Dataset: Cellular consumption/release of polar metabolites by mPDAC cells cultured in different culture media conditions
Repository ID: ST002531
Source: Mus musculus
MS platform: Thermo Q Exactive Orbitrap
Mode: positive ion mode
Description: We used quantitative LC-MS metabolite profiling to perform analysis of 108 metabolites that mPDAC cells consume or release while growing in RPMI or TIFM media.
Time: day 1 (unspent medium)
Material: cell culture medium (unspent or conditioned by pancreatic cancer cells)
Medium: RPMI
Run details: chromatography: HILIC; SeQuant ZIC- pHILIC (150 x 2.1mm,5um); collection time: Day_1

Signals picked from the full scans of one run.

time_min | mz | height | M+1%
10.63 | 223.049 | 1.3e5 | -
10.63 | 216.036 | 1.1e5 | -
10.63 | 157.061 | 1.1e5 | -
10.63 | 115.088 | 9.5e4 | -
10.63 | 360.002 | 7.2e4 | -
10.63 | 163.634 | 6.5e4 | -
10.63 | 228.124 | 6.5e4 | -
10.63 | 136.097 | 6.2e4 | -
10.65 | 91.050 | 6.1e5 | -
10.65 | 140.063 | 3.7e5 | -
10.65 | 438.071 | 3.1e5 | -
10.65 | 116.035 | 1.8e5 | -
10.65 | 332.186 | 1.3e5 | -
10.65 | 201.160 | 9.5e4 | -
10.65 | 363.037 | 9.4e4 | -
10.65 | 177.070 | 8.8e4 | -
10.65 | 336.327 | 7.7e4 | -
10.65 | 215.095 | 6.7e4 | -
10.65 | 252.145 | 6.5e4 | -
10.65 | 383.218 | 6.5e4 | -
10.65 | 243.135 | 5.4e4 | -
10.67 | 179.085 | 5.5e5 | -
10.67 | 120.048 | 4.1e5 | -
10.67 | 341.056 | 3.3e5 | -
10.67 | 88.039 | 2.2e5 | -
10.67 | 139.056 | 1.2e5 | -
10.67 | 74.024 | 1.1e5 | -
10.67 | 184.108 | 9.8e4 | -
10.67 | 244.119 | 8.7e4 | -
10.67 | 306.132 | 8.4e4 | -
10.67 | 89.071 | 6.2e4 | -
10.69 | 178.009 | 3.5e5 | -
10.69 | 147.085 | 2.5e5 | -
10.69 | 191.111 | 2.2e5 | -
10.69 | 159.550 | 1.5e5 | -
10.69 | 138.043 | 1.4e5 | -
10.69 | 131.091 | 9.7e4 | -
10.69 | 459.962 | 9.5e4 | -
10.69 | 359.024 | 9.0e4 | -
10.69 | 212.128 | 8.8e4 | -
